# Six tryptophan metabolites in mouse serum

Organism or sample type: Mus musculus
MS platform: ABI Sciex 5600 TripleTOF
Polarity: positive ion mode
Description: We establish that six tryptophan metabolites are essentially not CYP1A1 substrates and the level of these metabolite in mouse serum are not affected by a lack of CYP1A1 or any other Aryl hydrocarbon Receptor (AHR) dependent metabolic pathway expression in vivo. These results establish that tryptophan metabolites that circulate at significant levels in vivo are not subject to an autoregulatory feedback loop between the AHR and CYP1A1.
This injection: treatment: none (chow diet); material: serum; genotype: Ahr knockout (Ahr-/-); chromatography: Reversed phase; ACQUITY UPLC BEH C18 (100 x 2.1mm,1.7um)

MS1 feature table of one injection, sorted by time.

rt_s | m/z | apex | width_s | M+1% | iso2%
321 | 193.082 | 1.5e2 | 18 | - | -
321 | 186.956 | 1.5e2 | 44 | - | -
321 | 205.087 | 1.2e2 | 26 | - | -
321 | 77.343 | 1.0e2 | 34 | - | -
321 | 128.970 | 1.0e2 | 26 | - | -
321 | 56.155 | 1.0e2 | 26 | - | -
321 | 361.238 | 1.0e2 | 23 | - | -
321 | 114.970 | 9.7e1 | 23 | - | -
321 | 84.959 | 7.9e1 | 39 | - | -
321 | 167.106 | 7.8e1 | 23 | - | -
324 | 229.142 | 5.2e1 | 16 | - | -
326 | 461.108 | 1.3e3 | 10 | - | -
326 | 91.054 | 3.8e2 | 13 | - | -
326 | 215.126 | 2.6e2 | 18 | - | -
326 | 287.146 | 2.3e2 | 10 | - | -
326 | 408.885 | 1.8e2 | 8 | - | -
326 | 301.141 | 1.5e2 | 23 | - | -
326 | 257.146 | 9.3e1 | 23 | - | -
326 | 108.080 | 5.8e1 | 18 | - | -
326 | 133.926 | 5.7e1 | 34 | - | -
329 | 126.960 | 6.9e1 | 23 | - | -
332 | 258.018 | 1.4e3 | 13 | - | -
332 | 151.075 | 1.2e3 | 10 | - | -
332 | 302.045 | 1.8e2 | 10 | - | -
332 | 120.080 | 1.1e2 | 13 | - | -
334 | 313.142 | 2.6e2 | 18 | - | -
334 | 195.064 | 2.5e2 | 13 | - | -
334 | 155.072 | 4.7e1 | 28 | - | -
337 | 302.196 | 7.7e2 | 13 | - | -
337 | 140.068 | 6.2e2 | 65 | - | -
337 | 267.180 | 1.8e2 | 13 | - | -
337 | 749.419 | 1.1e2 | 16 | - | -
339 | 316.061 | 1.0e3 | 18 | - | -
342 | 563.236 | 3.0e2 | 23 | - | -
342 | 261.133 | 1.1e2 | 21 | - | -
345 | 283.115 | 9.9e2 | 13 | - | -
345 | 153.090 | 4.4e2 | 10 | - | -
345 | 597.873 | 4.3e2 | 10 | - | -
345 | 267.123 | 4.2e2 | 18 | - | -
345 | 377.182 | 3.2e2 | 21 | - | -
347 | 499.290 | 4.8e2 | 21 | - | -
347 | 208.944 | 3.1e2 | 49 | - | -
347 | 161.096 | 2.0e2 | 18 | - | -
347 | 131.930 | 2.0e2 | 41 | - | -
347 | 143.959 | 1.8e2 | 16 | - | -
347 | 114.091 | 1.7e2 | 28 | - | -
347 | 358.202 | 1.6e2 | 31 | - | -
347 | 299.145 | 1.5e2 | 28 | - | -
347 | 115.963 | 1.4e2 | 28 | - | -
347 | 141.070 | 8.9e1 | 39 | - | -
352 | 279.092 | 8.8e1 | 21 | - | -
355 | 213.111 | 7.4e2 | 10 | - | -
355 | 231.123 | 5.6e2 | 16 | - | -
355 | 195.099 | 5.6e2 | 10 | - | -
355 | 276.180 | 5.1e2 | 8 | - | -
355 | 772.290 | 1.6e2 | 21 | - | -
355 | 131.967 | 7.3e1 | 18 | - | -
355 | 234.944 | 6.5e1 | 23 | - | -
355 | 177.090 | 5.4e1 | 23 | - | -
358 | 241.105 | 2.7e2 | 8 | - | -
358 | 128.106 | 2.1e2 | 16 | - | -
358 | 782.284 | 1.5e2 | 23 | 61 | -
358 | 257.146 | 1.5e2 | 16 | - | -
358 | 269.136 | 8.1e1 | 23 | - | -
360 | 157.086 | 1.1e3 | 8 | - | -
360 | 181.084 | 3.8e2 | 13 | - | -
360 | 707.410 | 3.6e2 | 13 | 49 | -
360 | 139.075 | 3.0e2 | 18 | - | -
360 | 191.068 | 1.8e2 | 13 | - | -
360 | 259.152 | 1.8e2 | 21 | - | -
360 | 95.085 | 9.3e1 | 10 | - | -
360 | 183.102 | 8.5e1 | 16 | - | -
360 | 137.059 | 8.0e1 | 13 | - | -
363 | 283.116 | 6.3e2 | 10 | - | -
363 | 373.147 | 3.8e2 | 8 | - | -
363 | 771.290 | 2.9e2 | 21 | 93 | -
363 | 311.207 | 2.6e2 | 13 | - | -
363 | 275.160 | 2.4e2 | 10 | - | -
363 | 75.044 | 4.3e1 | 26 | - | -
365 | 253.104 | 1.1e3 | 8 | - | -
365 | 255.120 | 9.6e2 | 13 | - | -
365 | 303.134 | 4.8e2 | 13 | 27 | -
365 | 179.106 | 3.3e2 | 13 | - | -
365 | 323.102 | 3.3e2 | 13 | - | -
365 | 215.127 | 2.4e2 | 13 | - | -
365 | 822.263 | 1.5e2 | 18 | 82 | -
365 | 355.111 | 1.1e2 | 16 | - | -
365 | 133.928 | 6.8e1 | 28 | - | -
365 | 359.203 | 6.4e1 | 21 | - | -
365 | 229.144 | 4.5e1 | 21 | - | -
368 | 434.193 | 3.2e2 | 10 | - | -
368 | 98.961 | 8.8e1 | 26 | - | -
368 | 167.917 | 6.5e1 | 26 | - | -
368 | 236.167 | 6.0e1 | 21 | - | -
370 | 347.167 | 1.6e2 | 18 | - | -
370 | 393.209 | 1.1e2 | 18 | - | -
370 | 369.161 | 5.7e1 | 23 | - | -
373 | 610.357 | 4.4e2 | 10 | - | -
373 | 811.271 | 1.5e2 | 26 | 88 | -
376 | 125.059 | 5.0e2 | 10 | - | -
376 | 264.181 | 3.3e2 | 10 | - | -
376 | 143.070 | 2.0e2 | 16 | - | -
378 | 125.096 | 4.4e2 | 13 | - | -
378 | 255.055 | 3.6e2 | 18 | - | -
378 | 183.100 | 2.4e2 | 16 | - | -
378 | 267.120 | 2.0e2 | 47 | - | -
378 | 163.076 | 1.8e2 | 36 | - | -
378 | 283.967 | 1.6e2 | 16 | - | -
378 | 267.995 | 1.4e2 | 23 | - | -
378 | 371.316 | 1.3e2 | 23 | - | -
378 | 361.234 | 1.2e2 | 10 | - | -
378 | 129.052 | 1.1e2 | 26 | - | -
378 | 384.308 | 1.1e2 | 23 | - | -
378 | 207.982 | 1.1e2 | 16 | - | -
378 | 300.971 | 1.0e2 | 16 | - | -
378 | 301.141 | 8.8e1 | 21 | - | -
378 | 259.941 | 8.2e1 | 18 | - | -
378 | 128.970 | 6.8e1 | 47 | - | -
381 | 188.070 | 5.8e2 | 13 | - | -
381 | 232.985 | 5.6e2 | 16 | - | -
381 | 833.261 | 1.9e2 | 16 | - | -
381 | 221.079 | 1.8e2 | 16 | - | -
381 | 393.296 | 1.5e2 | 26 | - | -
381 | 616.336 | 1.3e2 | 18 | - | -
381 | 55.934 | 1.3e2 | 199 | - | -
381 | 324.998 | 1.2e2 | 21 | - | -
381 | 145.929 | 1.0e2 | 34 | - | -
381 | 279.095 | 9.6e1 | 44 | - | -
383 | 228.063 | 1.1e3 | 8 | - | -
383 | 721.423 | 3.3e2 | 28 | - | -
383 | 599.948 | 2.1e2 | 18 | - | -
383 | 602.336 | 2.0e2 | 23 | - | -
383 | 114.971 | 1.7e2 | 21 | - | -
383 | 146.060 | 1.6e2 | 13 | - | -
383 | 156.965 | 1.3e2 | 41 | - | -
383 | 288.086 | 1.2e2 | 16 | - | -
383 | 171.099 | 1.2e2 | 83 | - | -
383 | 571.798 | 8.3e1 | 13 | - | -
383 | 81.937 | 7.5e1 | 41 | - | -
386 | 197.118 | 1.3e3 | 13 | - | -
386 | 451.251 | 8.7e2 | 10 | - | -
386 | 360.212 | 2.1e2 | 16 | - | -
386 | 327.079 | 1.6e2 | 13 | - | -
389 | 236.165 | 6.4e2 | 10 | - | -
389 | 303.177 | 5.3e2 | 18 | - | -
389 | 184.986 | 1.2e2 | 18 | - | -
389 | 930.552 | 1.0e2 | 18 | - | -
389 | 239.126 | 8.2e1 | 28 | - | -
391 | 303.133 | 5.8e2 | 10 | - | -
391 | 185.115 | 3.2e2 | 13 | - | -
391 | 323.100 | 2.5e2 | 13 | - | -
391 | 627.328 | 1.4e2 | 16 | - | -
391 | 531.801 | 1.3e2 | 23 | - | -
391 | 169.084 | 1.0e2 | 28 | - | -
391 | 177.053 | 9.6e1 | 16 | - | -
391 | 437.236 | 8.4e1 | 26 | - | -
391 | 121.065 | 5.9e1 | 26 | - | -
394 | 299.146 | 8.1e2 | 26 | - | -
394 | 245.137 | 4.0e2 | 18 | - | -
394 | 722.427 | 1.5e2 | 28 | - | -
394 | 195.912 | 1.5e2 | 44 | - | -
394 | 317.158 | 1.5e2 | 26 | - | -
394 | 392.288 | 1.5e2 | 10 | - | -
394 | 672.876 | 9.5e1 | 21 | - | -
396 | 239.088 | 4.7e2 | 13 | - | -
396 | 241.144 | 3.9e2 | 31 | - | -
396 | 682.863 | 2.6e2 | 16 | - | -
396 | 663.875 | 2.5e2 | 31 | - | -
396 | 532.300 | 2.5e2 | 16 | - | -
396 | 391.193 | 2.3e2 | 16 | - | -
396 | 236.939 | 2.0e2 | 60 | - | -
396 | 261.128 | 1.9e2 | 28 | - | -
396 | 329.156 | 1.5e2 | 23 | - | -
396 | 265.106 | 1.5e2 | 28 | - | -
396 | 833.494 | 1.3e2 | 23 | - | -
396 | 307.082 | 1.3e2 | 18 | - | -
396 | 304.182 | 1.2e2 | 16 | - | -
396 | 126.961 | 1.0e2 | 70 | - | -
396 | 134.081 | 9.8e1 | 23 | - | -
396 | 182.962 | 9.7e1 | 67 | - | -
396 | 142.938 | 9.1e1 | 49 | - | -
396 | 445.120 | 8.5e1 | 49 | - | -
396 | 359.204 | 7.6e1 | 16 | - | -
399 | 263.087 | 1.1e3 | 8 | - | -
399 | 265.104 | 1.3e2 | 39 | - | -
402 | 186.956 | 3.3e2 | 16 | - | -
402 | 313.145 | 3.0e2 | 16 | - | -
402 | 82.996 | 2.7e2 | 13 | - | -
402 | 72.937 | 1.9e2 | 18 | - | -
402 | 98.960 | 1.3e2 | 47 | - | -
402 | 706.896 | 1.0e2 | 21 | - | -
404 | 587.337 | 3.8e2 | 21 | - | -
404 | 832.486 | 3.7e2 | 23 | - | -
404 | 153.091 | 2.8e2 | 10 | - | -
404 | 309.203 | 1.8e2 | 34 | - | -
404 | 838.475 | 7.9e1 | 21 | - | -
404 | 85.940 | 5.3e1 | 23 | - | -
407 | 146.060 | 9.0e2 | 8 | - | -
407 | 832.493 | 2.3e2 | 28 | - | -
407 | 193.083 | 2.0e2 | 16 | - | -
407 | 304.137 | 1.9e2 | 8 | - | -
407 | 327.142 | 1.7e2 | 10 | - | -
407 | 719.406 | 1.4e2 | 21 | 116 | -
407 | 769.940 | 1.3e2 | 26 | - | -
407 | 626.885 | 1.2e2 | 18 | - | -
407 | 483.779 | 1.1e2 | 21 | - | -
407 | 565.354 | 1.0e2 | 21 | - | -
407 | 211.094 | 9.6e1 | 26 | - | -
407 | 234.947 | 7.5e1 | 23 | - | -
407 | 279.160 | 7.3e1 | 23 | - | -
409 | 183.101 | 7.0e2 | 16 | - | -
409 | 195.099 | 4.1e2 | 13 | - | -
409 | 137.095 | 3.2e2 | 13 | - | -
409 | 399.259 | 2.9e2 | 10 | - | -
409 | 259.154 | 2.7e2 | 23 | - | -
409 | 416.285 | 2.3e2 | 10 | - | -
409 | 775.446 | 1.5e2 | 18 | 88 | -
409 | 165.090 | 1.1e2 | 39 | - | -
409 | 108.080 | 8.4e1 | 78 | - | -
409 | 123.080 | 8.2e1 | 28 | - | -
409 | 164.920 | 6.7e1 | 23 | - | -
412 | 301.118 | 7.7e2 | 10 | - | -
412 | 209.078 | 2.0e2 | 21 | - | -
412 | 509.254 | 1.8e2 | 16 | - | -
412 | 55.008 | 1.8e2 | 75 | - | -
412 | 657.871 | 1.6e2 | 16 | 89 | -
412 | 991.556 | 1.2e2 | 13 | - | -
412 | 60.044 | 1.2e2 | 135 | - | -
412 | 279.090 | 9.6e1 | 21 | - | -
412 | 167.917 | 6.4e1 | 16 | - | -
412 | 141.090 | 5.1e1 | 18 | - | -
415 | 347.204 | 9.7e2 | 16 | 15 | -
415 | 642.872 | 2.7e2 | 23 | 100 | -
415 | 768.949 | 1.4e2 | 23 | - | -
415 | 205.087 | 9.4e1 | 31 | - | -
415 | 79.020 | 5.5e1 | 21 | - | -
417 | 435.219 | 2.4e2 | 10 | - | -
417 | 572.362 | 1.8e2 | 26 | - | -
417 | 538.809 | 1.8e2 | 28 | - | -
417 | 483.275 | 1.8e2 | 31 | - | -
417 | 516.826 | 1.7e2 | 21 | - | -
417 | 774.947 | 1.6e2 | 18 | - | -
417 | 817.971 | 1.5e2 | 18 | 121 | -
417 | 309.131 | 1.4e2 | 41 | - | -
417 | 213.111 | 1.2e2 | 18 | - | -
417 | 461.293 | 8.2e1 | 16 | - | -
417 | 69.993 | 7.9e1 | 39 | - | -
417 | 84.994 | 6.0e1 | 10 | - | -
420 | 267.120 | 1.2e3 | 8 | 18 | -
420 | 335.021 | 3.0e2 | 18 | - | -
420 | 594.345 | 2.8e2 | 26 | 58 | -
420 | 698.405 | 2.7e2 | 21 | 127 | -
420 | 245.138 | 2.5e2 | 13 | - | -
420 | 881.715 | 9.7e1 | 13 | - | -
422 | 68.011 | 1.0e3 | 546 | - | -
422 | 441.116 | 1.0e3 | 10 | - | -
422 | 873.509 | 2.0e2 | 23 | - | -
422 | 886.013 | 1.9e2 | 28 | - | -
422 | 830.981 | 1.9e2 | 21 | - | -
422 | 394.196 | 1.8e2 | 13 | - | -
422 | 713.411 | 1.6e2 | 34 | - | -
422 | 287.146 | 1.0e2 | 16 | - | -
422 | 817.468 | 8.9e1 | 18 | - | -
422 | 81.937 | 6.1e1 | 28 | - | -
425 | 768.940 | 1.6e2 | 31 | - | -
425 | 825.486 | 6.3e1 | 18 | - | -
425 | 75.044 | 4.7e1 | 21 | - | -
427 | 443.285 | 1.8e2 | 10 | - | -
427 | 177.090 | 1.8e2 | 10 | - | -
427 | 249.111 | 1.1e2 | 78 | - | -
427 | 627.894 | 1.0e2 | 16 | - | -
427 | 145.929 | 8.9e1 | 26 | - | -
430 | 465.267 | 9.9e2 | 16 | 26 | -
430 | 269.135 | 5.3e2 | 10 | - | -
430 | 753.941 | 3.1e2 | 21 | 93 | -
433 | 301.118 | 8.6e2 | 18 | - | -
433 | 319.129 | 6.5e2 | 18 | - | -
433 | 941.546 | 3.1e2 | 16 | 59 | -
433 | 769.448 | 1.8e2 | 18 | - | -
433 | 866.516 | 1.7e2 | 10 | - | -
433 | 279.095 | 1.6e2 | 16 | - | -
433 | 71.929 | 1.2e2 | 137 | - | -
433 | 309.127 | 9.5e1 | 16 | - | -
435 | 391.230 | 1.0e3 | 18 | 25 | -
435 | 530.279 | 5.4e2 | 8 | - | -
435 | 921.046 | 4.8e2 | 16 | - | -
435 | 809.474 | 4.6e2 | 13 | 92 | -
435 | 705.415 | 4.4e2 | 26 | 50 | -
435 | 789.454 | 3.3e2 | 10 | - | -
435 | 217.106 | 2.8e2 | 28 | - | -
435 | 942.547 | 2.8e2 | 18 | - | -
435 | 649.877 | 2.8e2 | 26 | 83 | -
435 | 562.690 | 1.6e2 | 10 | - | -
435 | 100.957 | 9.0e1 | 31 | - | -
438 | 321.131 | 1.0e3 | 8 | - | -
438 | 197.079 | 2.5e2 | 18 | - | -
440 | 291.123 | 3.5e2 | 16 | - | -
440 | 297.130 | 2.7e2 | 28 | - | -
440 | 730.114 | 1.8e2 | 16 | - | -
443 | 936.043 | 9.7e2 | 13 | - | -
443 | 253.105 | 7.2e2 | 18 | - | -
443 | 865.006 | 5.0e2 | 18 | 56 | -
443 | 880.019 | 4.8e2 | 16 | - | -
446 | 157.085 | 1.1e3 | 16 | - | -
446 | 287.059 | 7.8e2 | 16 | - | -
446 | 509.293 | 7.2e2 | 13 | - | -
446 | 872.512 | 3.3e2 | 21 | - | -
446 | 936.549 | 2.4e2 | 41 | - | -
446 | 253.142 | 1.7e2 | 28 | - | -
446 | 984.071 | 1.4e2 | 16 | - | -
448 | 271.154 | 1.3e3 | 10 | - | -
448 | 109.100 | 5.2e2 | 8 | - | -
448 | 760.948 | 3.6e2 | 34 | 110 | -
448 | 976.078 | 2.3e2 | 21 | 109 | -
448 | 199.094 | 1.7e2 | 23 | - | -
448 | 167.107 | 1.5e2 | 10 | - | -
451 | 289.057 | 3.7e2 | 18 | - | -
451 | 927.545 | 2.9e2 | 34 | - | -
453 | 197.117 | 7.7e2 | 16 | - | -
453 | 488.254 | 5.2e2 | 8 | - | -
453 | 514.282 | 4.9e2 | 28 | - | -
453 | 531.218 | 4.7e2 | 16 | - | -
453 | 992.084 | 1.2e2 | 21 | - | -
456 | 335.128 | 1.1e3 | 18 | - | -
456 | 435.255 | 9.4e2 | 16 | 32 | -
456 | 880.505 | 8.9e2 | 21 | - | -
456 | 816.480 | 6.2e2 | 23 | 50 | -
456 | 991.581 | 3.8e2 | 21 | - | -
456 | 988.320 | 3.0e2 | 16 | - | -
456 | 974.913 | 3.0e2 | 18 | - | -
459 | 413.267 | 3.2e2 | 49 | - | -
459 | 965.551 | 2.7e2 | 21 | - | -
459 | 784.487 | 1.9e2 | 16 | - | -
461 | 259.154 | 5.7e2 | 23 | - | -
461 | 928.041 | 4.0e2 | 18 | 102 | -
461 | 983.082 | 3.2e2 | 34 | - | -
461 | 126.961 | 1.9e2 | 39 | - | -
461 | 241.105 | 1.9e2 | 21 | - | -
464 | 811.480 | 2.9e2 | 23 | - | -
466 | 532.294 | 4.5e2 | 21 | - | -
466 | 554.277 | 3.8e2 | 16 | - | -
466 | 955.566 | 3.3e2 | 16 | - | -
466 | 991.601 | 3.3e2 | 28 | - | -
466 | 585.204 | 2.9e2 | 16 | - | -
466 | 890.514 | 2.6e2 | 18 | - | -
466 | 351.151 | 1.9e2 | 18 | - | -
466 | 239.090 | 1.5e2 | 44 | - | -
469 | 195.101 | 5.9e2 | 18 | - | -
469 | 987.974 | 4.9e2 | 16 | - | -
469 | 922.880 | 2.3e2 | 23 | - | -
469 | 964.904 | 1.7e2 | 21 | - | -
469 | 965.590 | 1.3e2 | 36 | - | -
471 | 909.059 | 3.7e2 | 13 | - | -
471 | 935.578 | 2.9e2 | 21 | - | -
471 | 990.583 | 2.6e2 | 23 | - | -
471 | 959.579 | 2.5e2 | 28 | - | -
471 | 977.591 | 2.5e2 | 13 | - | -
471 | 996.919 | 1.8e2 | 31 | - | -
471 | 875.509 | 1.6e2 | 16 | - | -
474 | 130.966 | 9.3e2 | 70 | - | -
474 | 479.283 | 9.1e2 | 16 | - | -
474 | 868.259 | 3.5e2 | 13 | - | -
474 | 959.568 | 3.3e2 | 18 | - | -
474 | 969.577 | 2.7e2 | 21 | - | -
477 | 996.606 | 2.3e2 | 18 | - | -
477 | 786.491 | 1.2e2 | 13 | - | -
479 | 466.261 | 1.4e3 | 13 | 28 | -
479 | 502.284 | 7.7e2 | 10 | - | -
479 | 546.248 | 3.2e2 | 8 | - | -
479 | 955.074 | 2.6e2 | 13 | - | -
479 | 927.557 | 2.4e2 | 10 | - | -
479 | 923.552 | 2.2e2 | 26 | - | -
479 | 971.386 | 1.6e2 | 16 | - | -
479 | 124.087 | 1.3e2 | 36 | - | -
482 | 484.272 | 7.0e2 | 10 | 50 | -
482 | 524.266 | 6.7e2 | 10 | - | -
482 | 186.221 | 4.6e2 | 8 | - | -
482 | 72.937 | 1.0e2 | 44 | - | -
484 | 323.059 | 2.8e2 | 34 | - | -
484 | 55.008 | 1.8e2 | 21 | - | -
484 | 990.810 | 1.6e2 | 16 | - | -
484 | 951.314 | 1.5e2 | 13 | - | -
484 | 923.777 | 1.3e2 | 16 | - | -
490 | 267.120 | 1.3e3 | 16 | 14 | -
490 | 195.099 | 1.1e3 | 13 | - | -
490 | 532.294 | 6.2e2 | 23 | - | -
490 | 227.128 | 3.9e2 | 16 | - | -
490 | 416.997 | 3.4e2 | 23 | 35 | -
490 | 109.101 | 3.4e2 | 13 | - | -
490 | 245.138 | 2.9e2 | 13 | - | -
490 | 155.106 | 2.8e2 | 28 | - | -
492 | 197.117 | 1.3e3 | 8 | - | -
492 | 523.308 | 4.7e2 | 23 | - | -
492 | 405.247 | 3.3e2 | 21 | - | -
492 | 151.111 | 1.5e2 | 10 | - | -
495 | 283.152 | 1.2e3 | 13 | - | -
495 | 982.592 | 2.3e2 | 26 | - | -
495 | 991.584 | 1.8e2 | 16 | - | -
495 | 964.572 | 1.7e2 | 23 | - | -
495 | 993.578 | 1.4e2 | 21 | - | -
